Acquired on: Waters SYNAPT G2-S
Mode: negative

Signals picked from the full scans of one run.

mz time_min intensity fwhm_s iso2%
595.233 10.28 1.4e4 8 23
328.249 10.30 7.6e4 5 -
455.315 10.30 5.7e4 4 -
428.174 10.30 3.5e4 5 -
379.315 10.31 8.6e4 4 -
375.290 10.31 2.4e4 4 -
453.300 10.33 1.1e5 3 -
478.293 10.33 8.0e4 4 -
538.318 10.33 3.2e4 5 -
578.218 10.33 1.0e4 5 -
804.573 10.35 1.7e4 131 18
563.334 10.37 8.3e4 9 6
566.345 10.38 1.1e5 4 -
506.324 10.38 6.8e4 4 6
436.283 10.38 4.3e4 4 -
295.227 10.40 6.9e4 5 2
471.347 10.42 1.9e4 6 -
663.259 10.42 1.4e4 10 14
824.511 10.42 1.1e4 8 19
299.259 10.42 1.1e4 5 -
434.326 10.46 1.1e4 6 -
885.547 10.51 2.4e6 4 15
859.530 10.51 9.7e4 4 -
833.516 10.51 8.8e4 4 -
985.472 10.51 8.6e4 6 23
857.515 10.51 8.0e4 4 -
557.293 10.51 7.9e4 4 -
883.530 10.51 7.9e4 4 -
834.522 10.51 7.8e4 4 19
861.546 10.51 7.8e4 4 12
747.515 10.51 4.4e4 5 -
748.523 10.51 4.0e4 4 -
810.526 10.51 3.6e4 4 13
909.545 10.51 3.3e4 4 -
881.515 10.51 3.2e4 4 -
722.511 10.51 2.7e4 4 21
746.510 10.51 2.6e4 4 -
750.540 10.51 2.6e4 4 24
949.525 10.51 2.3e4 6 -
931.515 10.51 2.2e4 6 -
790.536 10.51 2.0e4 4 25
911.560 10.51 1.9e4 4 15
766.536 10.51 1.8e4 4 -
855.500 10.51 1.4e4 5 -
773.530 10.51 1.3e4 4 -
742.537 10.51 1.3e4 4 -
848.448 10.51 1.3e4 6 -
700.526 10.51 1.3e4 4 -
774.538 10.51 1.2e4 4 -
772.524 10.51 1.2e4 4 -
901.541 10.51 1.2e4 6 32
947.510 10.51 1.2e4 6 -
963.504 10.51 1.1e4 7 -
951.537 10.51 1.0e4 8 33
850.465 10.51 1.0e4 6 -
762.506 10.51 1.0e4 5 -
847.439 10.51 1.0e4 9 -
933.527 10.51 1.0e4 8 26
877.504 10.51 1.0e4 6 27
822.436 10.51 9.9e3 6 35
462.298 10.53 2.0e4 6 -
559.399 10.55 1.7e5 4 5
439.321 10.57 4.1e4 4 -
299.259 10.58 2.9e5 3 -
466.307 10.60 4.7e4 15 -
489.259 10.62 1.9e5 6 6
342.265 10.62 2.2e4 6 -
537.326 10.68 3.4e4 4 7
491.322 10.68 1.3e4 4 -
465.304 10.71 1.8e5 23 -
275.201 10.71 1.6e4 3 -
455.316 10.73 2.6e5 4 -
297.243 10.77 3.1e4 4 -
455.352 10.80 3.2e4 4 -
573.207 10.80 2.0e4 9 12
473.282 10.85 4.3e6 11 4
457.251 10.85 2.5e4 11 8
489.276 10.85 1.4e4 11 -
573.415 10.88 2.6e4 3 -
297.243 10.88 1.5e4 4 -
271.228 10.97 3.5e4 5 -
301.217 11.01 1.7e5 4 -
257.228 11.01 1.2e4 5 -
355.321 11.08 1.3e5 5 3
747.515 11.08 5.6e4 5 -
834.524 11.08 4.6e4 17 21
810.527 11.08 3.2e4 24 13
381.337 11.08 3.1e4 12 4
455.352 11.08 2.6e4 3 -
773.530 11.08 1.5e4 6 -
750.481 11.08 1.3e4 12 17
819.516 11.08 1.2e4 24 37
277.217 11.10 1.4e5 3 -
480.309 11.10 1.4e5 4 4
455.353 11.17 1.7e5 5 4
568.361 11.21 1.3e4 6 -
271.228 11.23 8.4e4 4 -
508.340 11.23 1.0e4 6 -
327.233 11.25 3.5e5 3 2
283.243 11.25 4.6e4 3 -
285.244 11.25 1.3e4 4 -
303.233 11.28 1.2e4 4 -
253.217 11.38 2.6e4 4 -
303.233 11.39 2.8e5 5 -
464.314 11.39 5.5e4 6 -
621.436 11.41 1.0e4 9 9
329.248 11.46 5.3e4 4 -
722.511 11.50 9.2e4 10 21
748.525 11.50 7.7e4 10 -
750.541 11.50 7.2e4 9 19
766.537 11.50 4.2e4 10 21
505.335 11.50 2.8e4 13 12
746.510 11.50 2.7e4 9 -
762.506 11.50 2.6e4 10 -
700.526 11.50 2.4e4 10 19
742.537 11.50 2.3e4 11 -
744.552 11.50 2.3e4 11 11
774.540 11.50 2.2e4 10 -
790.536 11.50 1.7e4 10 -
726.542 11.50 1.7e4 11 21
764.519 11.50 1.6e4 10 -
772.525 11.50 1.6e4 10 -
720.495 11.50 1.4e4 11 -
716.521 11.50 1.2e4 11 -
738.506 11.50 1.2e4 10 -
355.321 11.50 1.1e4 6 -
776.554 11.50 1.0e4 10 -
279.233 11.51 1.6e6 5 -
429.264 11.53 1.1e4 7 -
453.337 11.56 1.3e5 5 4
466.329 11.58 3.5e4 6 7
343.285 11.58 1.0e4 5 -
329.248 11.61 4.0e4 3 3
471.332 11.63 3.9e4 4 -
305.248 11.68 1.9e4 4 -
299.259 11.70 1.1e4 5 -
429.264 11.74 1.1e4 5 -
419.179 11.81 2.8e4 4 -
331.264 11.83 1.4e4 3 -
409.311 11.85 1.0e4 4 -
299.259 11.94 7.7e4 5 -
255.233 11.96 6.1e5 4 -
750.541 11.96 4.2e4 10 -
766.536 11.96 2.5e4 10 -
419.179 11.96 2.5e4 4 -
355.158 11.96 2.4e4 4 -
742.536 11.96 1.8e4 10 -
700.526 11.96 1.4e4 10 20
281.248 12.01 9.4e5 4 1
381.173 12.01 2.7e4 4 -
407.295 12.03 1.6e4 3 -
331.264 12.05 2.4e4 4 -
395.352 12.08 1.0e4 8 4
307.264 12.11 1.2e4 5 -
369.337 12.13 1.0e5 8 3
423.347 12.39 2.5e4 6 4
397.332 12.45 4.3e4 6 3
355.321 12.45 1.7e4 6 3
582.509 12.54 1.0e4 10 7
327.290 12.71 2.8e5 4 2
353.306 12.71 1.6e4 4 -
283.264 12.73 3.0e5 4 1
309.280 12.73 5.4e4 5 -
383.189 12.73 2.0e4 4 -
681.410 12.74 1.1e4 4 23
379.322 12.76 3.6e4 4 -
551.373 12.76 1.4e4 4 9
507.368 12.94 1.3e4 4 -
383.353 13.02 3.3e5 7 2
483.277 13.02 1.3e4 7 10
665.416 13.04 1.2e4 5 13
369.300 13.31 1.1e4 5 4
411.347 13.33 2.5e4 7 7
407.295 13.33 2.3e4 6 4
141.924 13.36 5.4e4 5 -
265.148 13.39 2.2e5 4 -
421.226 13.39 9.4e4 4 -
834.524 13.39 2.0e4 10 24
810.526 13.39 1.9e4 5 12
251.132 13.39 1.6e4 5 -
309.174 13.39 1.6e4 4 -
293.179 13.41 1.5e5 5 -
279.163 13.41 3.6e4 4 -
307.194 13.41 2.5e4 5 -
337.205 13.41 1.7e4 5 -
934.449 13.41 1.7e4 3 -
321.210 13.41 1.7e4 3 -
311.168 13.41 1.1e4 3 -
847.439 13.41 1.0e4 5 32
876.502 13.41 9.7e3 4 28
985.471 13.42 1.1e5 3 22
116.929 13.42 7.2e4 4 -
216.854 13.42 3.5e4 4 -
134.895 13.42 3.3e4 4 -
600.202 13.42 3.2e4 4 16
578.217 13.42 1.6e4 6 11
136.892 13.42 1.0e4 3 -
885.546 13.46 2.6e5 7 14
500.277 13.46 8.9e4 7 9
478.293 13.46 4.4e4 7 6
804.572 13.46 2.1e4 8 14
524.277 13.46 1.9e4 6 -
476.277 13.46 1.3e4 7 -
248.960 13.73 5.2e4 7 2
316.947 13.73 4.4e4 7 2
112.986 13.73 4.1e4 7 -
384.934 13.73 3.1e4 7 3
452.922 13.73 3.0e4 6 2
520.909 13.73 2.4e4 6 3
588.896 13.73 2.3e4 6 3
180.973 13.73 1.5e4 7 -
656.883 13.73 1.2e4 6 4
174.956 14.07 2.6e4 16 -
304.914 14.07 1.6e4 9 4
